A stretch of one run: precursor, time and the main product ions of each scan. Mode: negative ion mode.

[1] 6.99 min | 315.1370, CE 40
mz           INTENSITY
283.1105     100
110.9745     38
221.1544     36
266.9906     35
294.9869     27
228.9892     16
274.9985     14
178.9498     12
300.9747     10
178.9646     10
150.9546     8
247.0017     7
301.0150     7
254.9884     6
110.9666     6
216.9918     6
264.9928     6
226.9942     6
178.9944     6
267.0836     5
283.0781     4
277.8426     3

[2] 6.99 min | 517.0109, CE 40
mz           INTENSITY
112.9843     100
517.0048     95
300.9906     88
381.2314     65
497.0046     52
313.2423     42
174.9571     41
477.0016     35
436.9901     34
390.9922     21
56.0465      21
176.9594     21
373.3604     19
259.9538     19
407.8865     19

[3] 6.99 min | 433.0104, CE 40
mz           INTENSITY
413.0014     100
392.9947     80
372.9948     74
352.9922     71
364.9905     39
300.9782     38
240.9911     37
284.9769     36
152.9971     32
301.0140     31
276.9902     30
333.0031     28
344.9991     22
328.9908     22
326.9911     21
198.2372     19
312.9934     19
154.9943     19
288.9922     18
366.9891     18
266.9900     17
178.9948     15

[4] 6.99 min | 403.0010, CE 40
mz           INTENSITY
402.9968     100
300.9988     49
382.9947     33
362.9945     33
314.9864     32
342.9897     26
316.9896     19
266.9891     17
335.0010     11
302.9909     10
295.0022     8
354.9998     8
335.2293     8
259.0026     8
247.0012     7
166.9941     7
382.9359     7
69.9658      6

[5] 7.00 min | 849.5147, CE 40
mz           INTENSITY
78.9585      100
300.9766     74
241.0139     49
646.1144     47
547.7203     44
303.2451     43
802.9785     42
549.9202     40

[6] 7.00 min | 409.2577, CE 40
mz           INTENSITY
409.2589     100
388.9956     71
341.2718     60
368.9874     48
340.9816     47
301.0033     43
302.9905     35
185.1559     31
348.9946     25
328.9910     24
213.1864     21
152.9960     18
290.9905     18
320.9984     17
252.9918     15
197.1550     14
309.0001     14
318.9873     13
341.1307     13
216.9912     13
157.1240     13
92.9954      11

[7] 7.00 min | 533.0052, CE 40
mz           INTENSITY
301.0046     100
493.0003     57
473.0005     56
96.9596      55
513.0036     52
412.9980     46
452.9886     40
376.9945     40
357.0027     38
503.0291     33

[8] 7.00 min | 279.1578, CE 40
mz           INTENSITY
279.1581     100
214.7897     19
211.1697     15
259.0012     13
238.9931     13
231.1368     6
190.9943     5
218.9894     5
251.1662     4
211.0007     4
231.0077     3
263.1289     3
116.9954     3
229.1234     2
192.9902     2
148.9573     2
152.9987     1
250.9195     1
108.9205     1

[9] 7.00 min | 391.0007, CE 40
mz           INTENSITY
214.7531     100
350.9944     75
370.9893     63
302.9855     54
304.9825     46
330.9887     44
322.9976     29
264.9931     27
254.9898     27
266.9892     21
300.9821     20
286.9942     14
323.2269     13
92.9947      12
222.0395     12
340.1896     12
273.7600     11
285.0004     11

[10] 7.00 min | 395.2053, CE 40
mz           INTENSITY
190.9281     100
214.7732     97
146.9379     88
102.9476     79
374.9991     57
354.9947     38
314.9922     38
334.9963     27
326.9919     21
240.9909     17
300.9701     17
328.9868     17
255.0580     16
193.0860     15
288.9942     14
268.9885     14
301.0068     14
249.1122     13
258.9160     13
290.9899     12
112.9855     11
327.2216     11

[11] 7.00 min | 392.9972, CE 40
mz           INTENSITY
392.9971     100
352.9934     63
372.9979     49
266.9870     33
332.9897     32
312.9956     24
306.9862     21
264.9933     19
292.9864     16
216.9912     14
304.9857     11
302.9897     10
284.9951     10
240.9909     10
242.9897     9
301.0059     8
108.9895     8
364.9837     8
165.9766     6
51.8995      6

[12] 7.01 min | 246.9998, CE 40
mz           INTENSITY
247.0004     100
226.9934     25
178.9918     20
110.9747     19
206.9866     18
178.9483     16
198.9992     11
150.9526     8
130.9918     5
140.9947     5
183.0121     4
178.9632     4
180.9896     3
227.0146     3
207.0052     3
149.0858     2
220.2514     2
176.9961     2
108.9897     2
113.0011     2
128.9953     2
243.9495     2

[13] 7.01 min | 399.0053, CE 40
mz           INTENSITY
399.0016     100
378.9977     50
359.0015     46
338.9943     41
290.9915     29
300.9800     20
330.9857     18
318.9852     17
288.9922     13
262.9963     12
252.9917     12
273.0010     10
298.9972     10
216.9917     10
271.0012     9
292.9887     8
78.9587      8
92.9951      7
311.0006     7

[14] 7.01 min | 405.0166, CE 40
mz           INTENSITY
364.9943     100
384.9916     92
344.9989     48
278.9908     44
324.9939     43
240.9928     30
276.9918     27
283.1131     27
304.9887     26
132.9794     22
301.0099     20
296.9992     20
314.9896     20
92.9951      19
336.9929     17
281.0082     17
112.9848     17
68.9953      17
300.9771     17
67.9045      15

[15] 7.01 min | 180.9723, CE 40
mz           INTENSITY
112.9845     100
101.0233     4
89.0232      3
71.0127      3
59.0127      3
166.0266     2

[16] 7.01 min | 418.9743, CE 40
mz           INTENSITY
168.9885     100
218.9858     92
214.9951     61
215.0211     54
378.9965     47
398.9995     36
338.9940     33
358.9956     30
300.9800     27
318.9870     17
268.9860     15
290.9876     15
118.9924     14
302.9880     13
264.9909     11
92.9952      11
228.9904     10
337.9941     9
330.9855     9
301.0164     9
213.1062     8
50.9878      8

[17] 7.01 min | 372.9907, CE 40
mz           INTENSITY
357.0146     100
352.9937     92
174.9555     91
304.9135     85
332.9878     80
266.9865     68
146.9601     65
312.9968     46
300.9887     45
225.0095     44
264.9933     30
216.9917     27
208.9786     26
304.9867     26
228.9911     19
248.9972     17
284.9974     17
302.9908     16
225.0315     14
305.1794     13
358.9969     13
292.9854     12

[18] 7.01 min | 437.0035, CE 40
mz           INTENSITY
436.9999     100
164.9265     66
376.9930     61
396.9991     50
417.0009     48
356.9919     34
290.9899     32
174.9578     30
300.9787     26
232.9164     24
336.9956     19
136.9324     18
252.9899     18
328.9863     17
326.9911     17
272.9996     14
146.9633     13
298.0482     13
77.0648      12
301.0137     12
213.0494     12
54.9622      11

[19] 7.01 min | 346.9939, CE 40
mz           INTENSITY
279.1572     100
306.9871     78
326.9929     76
278.9904     43
240.9926     37
300.9768     28
286.9978     18
298.9945     15
290.9889     12
218.9890     11
260.9962     10
211.1713     10
276.9919     10
165.9736     9
52.9039      9
268.8501     9
194.9890     8
251.1647     8
199.8468     8

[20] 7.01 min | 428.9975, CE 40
mz           INTENSITY
428.9951     100
213.7661     43
89.0233      38
301.0011     35
388.9959     34
409.0010     34
368.9866     33
340.9816     29
157.0127     24
302.9902     20
348.9963     13
290.9909     12
112.9854     9
342.9966     8
116.9960     8
328.9846     7
360.9948     6
248.9273     6

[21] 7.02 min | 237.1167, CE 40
mz           INTENSITY
237.1166     100
96.9590      80
216.9892     32
213.8188     23
213.7928     9
197.0050     7
217.0106     6
170.9885     6
176.9980     4
152.9970     4
92.9951      3
188.9984     3
149.0979     3
208.9848     2
196.9865     2
140.9960     2
142.9925     2
132.9913     2
192.9922     2

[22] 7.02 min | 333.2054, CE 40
mz           INTENSITY
333.2059     100
265.1479     23
266.9859     23
264.9882     21
312.9974     19
87.0449      18
112.9858     14
216.9920     14
300.9907     10
245.1564     10
304.9879     10
292.9871     9
252.9933     9
223.1732     9
277.1452     8
284.9991     7
315.1967     7
331.1937     7
96.9593      7
272.9990     6
247.1347     6
275.1293     6

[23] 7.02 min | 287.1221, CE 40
mz           INTENSITY
287.1220     100
266.9906     36
271.0923     11
216.9887     9
247.0001     9
218.9827     8
226.9956     8
178.9939     5
190.9904     4
238.9940     3
154.9939     3
170.9885     3
269.2148     3
116.9954     3
150.9479     3
206.9893     3
172.9785     3
92.9957      2
89.0238      2
272.1040     2
163.0215     2
55.9534      2

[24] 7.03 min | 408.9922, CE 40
mz           INTENSITY
388.9979     100
368.9880     70
340.9890     49
252.9907     36
341.2714     35
348.9965     33
301.0012     31
302.9886     30
328.9906     29
152.9961     25
341.1887     25
185.1561     24
360.9949     18
347.7890     17
120.1633     16

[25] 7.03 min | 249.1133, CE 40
mz           INTENSITY
112.9845     100
249.1130     5
180.9725     4
228.9890     2

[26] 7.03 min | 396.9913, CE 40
mz           INTENSITY
214.1175     100
356.9881     60
376.9943     59
330.9796     51
290.9853     33
300.9969     28
336.9989     23
328.9916     20
180.9897     13
329.2370     12
288.9907     11
230.9886     11
240.9907     11
192.9305     11
316.9918     10
96.9599      9
306.9819     8
138.8898     7
188.9543     6
329.1788     6
355.3324     6
150.0248     5

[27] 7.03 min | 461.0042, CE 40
mz           INTENSITY
421.0008     100
441.0000     91
400.9973     90
300.9783     68
380.9827     58
324.9683     43
314.9880     42
443.4937     32
352.9877     31
279.2342     31
202.9947     30
277.2530     30
182.8551     29
65.9491      26

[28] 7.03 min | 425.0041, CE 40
mz           INTENSITY
213.7583     100
425.0053     88
364.9940     32
404.9915     31
384.9960     29
324.9958     24
301.0083     22
344.9996     15
112.9848     14
300.9665     14
276.9939     13
288.9394     12
278.9893     11
174.9575     9
297.0008     9
288.9900     8
264.9922     7
314.9973     7
246.2707     7

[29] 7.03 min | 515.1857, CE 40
mz           INTENSITY
174.9553     100
146.9601     46
242.9433     45
310.9304     15
112.9844     8
301.0054     4
311.2275     3
379.2148     3
454.9939     2
174.9312     2
118.9660     2
333.2084     2

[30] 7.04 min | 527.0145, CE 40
mz           INTENSITY
213.9842     100
300.9984     27
527.0176     22
487.0026     10
447.0009     7
338.9915     6
466.9978     6
333.1512     6
57.0773      5

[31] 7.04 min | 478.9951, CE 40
mz           INTENSITY
478.9981     100
213.9723     85
459.0023     42
438.9994     40
300.9894     28
213.9391     27
214.0109     24
418.9842     23
390.9886     17
214.0469     17
350.9864     16
398.9872     14
286.2439     12

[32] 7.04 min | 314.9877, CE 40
mz           INTENSITY
213.8346     100
110.9748     65
266.9846     58
283.1098     58
294.9859     44
91.0208      33
228.9892     29
300.9958     25
274.9971     21
178.9497     20
150.9550     18
178.9639     16
221.1563     16
247.0027     15
216.9915     12
296.2329     12
226.9943     11
93.0007      10
264.9906     9
74.9899      9
178.9933     8
254.9889     8

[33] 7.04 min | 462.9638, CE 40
mz           INTENSITY
418.9740     100
168.9884     89
218.9861     84
216.1942     71
442.9955     30
402.9921     28
268.9875     26
422.9954     24
190.9309     24
102.9486     21
146.9389     19
300.9796     15
118.9923     14
382.9981     14
362.9945     14
395.1804     12
112.9855     11
314.9896     10
197.9198     10
326.9908     9
144.9321     8
57.0866      7

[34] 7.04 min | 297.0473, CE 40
mz           INTENSITY
149.0086     100
213.9355     78
276.9891     59
264.9849     58
256.9881     56
228.9883     50
213.9095     37
281.0203     25
160.9778     24
248.9992     21
92.9278      20
190.9937     12
132.9812     9
223.0301     8
226.9967     8
115.9247     7
74.9900      7
54.0405      6

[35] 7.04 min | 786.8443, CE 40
mz           INTENSITY
213.9967     100
301.0094     16
300.9681     12
331.2441     7

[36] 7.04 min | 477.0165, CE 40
mz           INTENSITY
214.2532     100
457.0113     76
437.0002     65
416.9887     58
300.9787     49
78.9585      35
376.9897     34
397.0034     29
316.9876     25
349.0044     25
96.9391      20

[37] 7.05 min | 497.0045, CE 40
mz           INTENSITY
213.8646     100
497.0027     98
213.8255     78
89.0238      41
157.0124     41
477.0104     32
436.9968     30
301.0055     27
213.9051     26
213.7907     23
457.0186     22
487.0863     21
416.9911     20
376.9947     19
92.9955      17
151.9373     16
146.1830     15

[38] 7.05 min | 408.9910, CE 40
mz           INTENSITY
213.9083     100
388.9941     43
368.9872     40
213.8827     27
300.9803     24
340.9891     23
302.9912     21
341.2724     16
152.9969     13
252.9917     13
320.9944     12
328.9908     11
290.9913     10
288.9927     10
349.0069     9
264.9928     7
264.2896     7
87.0972      7

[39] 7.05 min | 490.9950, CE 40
mz           INTENSITY
301.0089     100
470.9992     91
78.9585      75
300.9675     70
450.9943     69
314.9899     53
390.9985     53
293.2152     48
410.9938     43
142.0201     37
152.9963     34
282.7191     32
386.9884     32
99.9492      27

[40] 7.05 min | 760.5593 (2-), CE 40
mz           INTENSITY
301.0105     100
300.9674     57
710.3467     44
714.5569     32
338.0048     19

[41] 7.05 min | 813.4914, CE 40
mz           INTENSITY
301.0009     100
710.4813     29
710.3566     22
279.2355     18
364.9423     15
158.9693     15
233.1434     15
114.8570     14

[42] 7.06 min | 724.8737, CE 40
mz           INTENSITY
214.1866     100
300.9730     21
301.0146     15
214.1622     10
569.2324     9
183.0548     7

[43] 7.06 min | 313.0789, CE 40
mz           INTENSITY
91.0209      100
74.9896      26
295.2274     10
93.0001      9
201.1128     7
216.8033     7
171.1018     6
272.9987     5
297.0468     5
252.9926     4
176.9613     4
292.9902     4
264.9922     3
174.9579     3
300.9879     3
277.2205     3
225.1783     2
216.7775     2

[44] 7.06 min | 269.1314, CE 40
mz           INTENSITY
269.1312     100
62.9629      94
248.9964     29
228.9883     21
240.9917     9
182.9887     6
209.0041     5
132.9796     5
200.9974     4
116.9956     4
104.9837     3
251.1668     3
173.0034     3
220.9859     3
229.0134     3
154.9926     3
248.2530     2

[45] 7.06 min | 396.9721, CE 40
mz           INTENSITY
330.9797     100
376.9948     65
290.9856     50
356.9877     46
336.2268     34
230.9892     25
300.9793     24
182.0512     22
180.9910     19
328.9906     19
192.9314     18
90.9329      17
336.9958     16
288.9919     14
240.9908     12
96.9593      11
329.1758     11
79.9566      10
118.9927     10
337.2270     10
348.9956     10
316.9946     10

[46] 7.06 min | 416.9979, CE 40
mz           INTENSITY
417.0031     100
215.1539     64
396.9913     44
376.9951     42
215.1805     39
356.9888     37
290.9919     28
301.0075     25
300.9696     16
328.9869     14
102.9562     11
288.9906     10
266.9880     9
290.9583     9
159.0503     8
352.9915     8
96.9541      8
186.8107     8

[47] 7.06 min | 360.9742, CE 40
mz           INTENSITY
300.9930     100
157.0112     81
89.0234      75
340.9921     55
321.0002     34
252.9925     25
272.9980     21
112.9852     18
290.9895     16
293.1805     14
280.9853     12
254.9873     12
301.7643     11
264.9926     10
134.0219     9
204.9908     9
221.1561     9
244.9846     9

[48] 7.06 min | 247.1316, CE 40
mz           INTENSITY
247.1315     100
213.8346     44
226.9931     41
178.9918     30
110.9746     26
178.9507     23
198.9985     23
206.9874     17
150.9534     17
179.1435     16
183.0139     10
140.9964     8
130.9933     7
180.9898     5
176.9969     4
207.0085     4
122.9589     4
197.0829     3
181.1256     3
140.1646     2

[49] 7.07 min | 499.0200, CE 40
mz           INTENSITY
158.9777     100
300.9692     76
301.0127     73
226.9690     58
478.9937     41
438.9936     40
294.9542     34
130.9833     33
458.9995     25
114.9885     23
91.9184      23
305.9973     21
344.7347     21
207.0790     21
136.9594     19

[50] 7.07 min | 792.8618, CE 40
mz           INTENSITY
215.4536     100
300.9884     38
215.4281     24
62.3999      14
119.6828     12
62.3967      11
62.2255      9
225.5710     9
116.0654     9
78.2923      9
71.4500      9
87.5969      8

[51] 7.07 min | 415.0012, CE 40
mz           INTENSITY
374.9979     100
394.9866     95
354.9909     85
328.9869     76
300.9840     62
326.9890     49
278.9913     44
278.9151     42
240.9905     35
148.9582     33
271.0026     29
212.8569     27
228.9945     27
77.0128      24

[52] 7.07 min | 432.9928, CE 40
mz           INTENSITY
218.0128     100
412.9980     60
392.9911     45
372.9962     44
352.9890     28
300.9843     25
316.9865     18
152.9958     18
276.9915     18
324.9964     18
365.1986     17
296.9974     16
332.9995     15
347.7476     15
96.0476      14
53.0625      13
51.9694      12

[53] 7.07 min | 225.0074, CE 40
mz           INTENSITY
225.0072     100
208.9760     81
204.9922     23
89.0233      22
157.0114     9
74.9903      8
150.9896     5
176.9979     5
179.0573     5
205.0098     5
156.9912     4
59.0129      3
208.9555     3
185.0045     3
207.1408     3
92.9952      2
164.9984     2
184.9876     2
71.0132      2
128.9947     2
61.0707      2
116.9947     2

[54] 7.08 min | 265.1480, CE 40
mz           INTENSITY
265.1480     100
96.9590      72
216.9890     36
244.9831     34
178.9920     14
112.9859     6
176.9990     3
224.9999     2
204.9924     2
197.0047     2
194.9899     2
156.9908     2
214.8995     2
161.0033     2
178.1287     1

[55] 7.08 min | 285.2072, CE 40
mz           INTENSITY
285.2075     100
148.9565     38
78.9580      35
264.9886     35
216.9895     26
244.9826     22
120.9610     16
178.9935     15
239.2043     13
216.9453     8
268.9456     5
197.0044     5
128.9960     5
116.9957     4
217.0105     4
78.9061      4
140.9958     4

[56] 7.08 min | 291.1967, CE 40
mz           INTENSITY
291.2009     100
112.9846     26
271.0033     16
250.9971     16
204.9915     13
240.9926     10
187.0009     10
202.9932     10
154.9749     8
247.2073     8
207.0058     6
146.9615     6
174.9570     5
154.9948     5
223.0029     5
243.0103     4
116.9949     4
262.9937     4
64.0379      4
144.9918     4
86.9854      4
223.1719     3

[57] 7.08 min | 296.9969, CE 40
mz           INTENSITY
149.0087     100
264.9844     50
276.9948     30
256.9879     28
228.9878     26
160.9776     22
281.0162     20
248.9959     19
229.1842     12
190.9946     11
132.9810     10
92.9272      10
228.9667     8
223.0312     7
282.9977     6
183.0141     6
209.0039     6
178.9934     5
126.1698     4
102.9565     4
158.9790     4
129.1063     4

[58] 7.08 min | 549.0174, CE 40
mz           INTENSITY
301.0041     100
549.0222     75
529.0022     31
300.9617     31
108.9897     27
509.0013     25
468.9895     24
87.8852      23
268.9124     22
265.9259     20

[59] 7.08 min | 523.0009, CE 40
mz           INTENSITY
214.1230     100
214.1493     61
112.9845     48
522.9998     48
301.0067     35
300.9661     23
463.0000     19
503.0121     18
108.9897     12
482.9972     12
92.9959      11
212.2311     11
233.0014     11
348.7842     10
280.9420     10

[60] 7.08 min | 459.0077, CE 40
mz           INTENSITY
459.0051     100
300.9919     62
438.9911     46
418.9894     33
378.9966     25
399.0002     24
358.9963     24
370.9970     21
264.9905     17
97.1124      15
301.1463     15
162.0187     14
52.0400      13

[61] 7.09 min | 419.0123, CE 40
mz           INTENSITY
218.9859     100
168.9886     91
268.9839     23
118.9917     12
399.0020     10
378.9917     10
338.9950     7
358.9979     7
196.9856     4
218.9626     3
318.9900     3
300.9751     3
168.9650     3
414.4120     3
330.9871     2

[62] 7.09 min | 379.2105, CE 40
mz           INTENSITY
174.9554     100
146.9602     48
242.9434     26
311.2230     9
118.9652     5
333.2045     4
379.2093     4
247.1315     4
358.9922     3
174.9308     3
318.9873     2
290.9852     2
338.9956     2

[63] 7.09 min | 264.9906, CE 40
mz           INTENSITY
264.9894     100
96.9588      41
216.9888     23
244.9829     23
214.9518     11
178.9917     8
112.9854     3
224.9985     2
204.9917     2
176.9976     1
197.0038     1
236.9958     1
214.9921     1
116.9952     1
128.9953     1
144.9139     1

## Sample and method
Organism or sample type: Triticum aestivum
MS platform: Thermo Q Exactive HF-X Orbitrap
Preparation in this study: Grains (100 mg) ground in liquid nitrogen, extracted with 80% methanol, diluted to 53% methanol. Hypersil Gold C18 column, 12-min gradient, Q Exactive HF-X, positive and negative polarity.
Material: grain
Strain: Zhengmai 7698
Extract: 80% methanol
Method: negative polarity, C18
This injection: cultivar: ZM7698
Study: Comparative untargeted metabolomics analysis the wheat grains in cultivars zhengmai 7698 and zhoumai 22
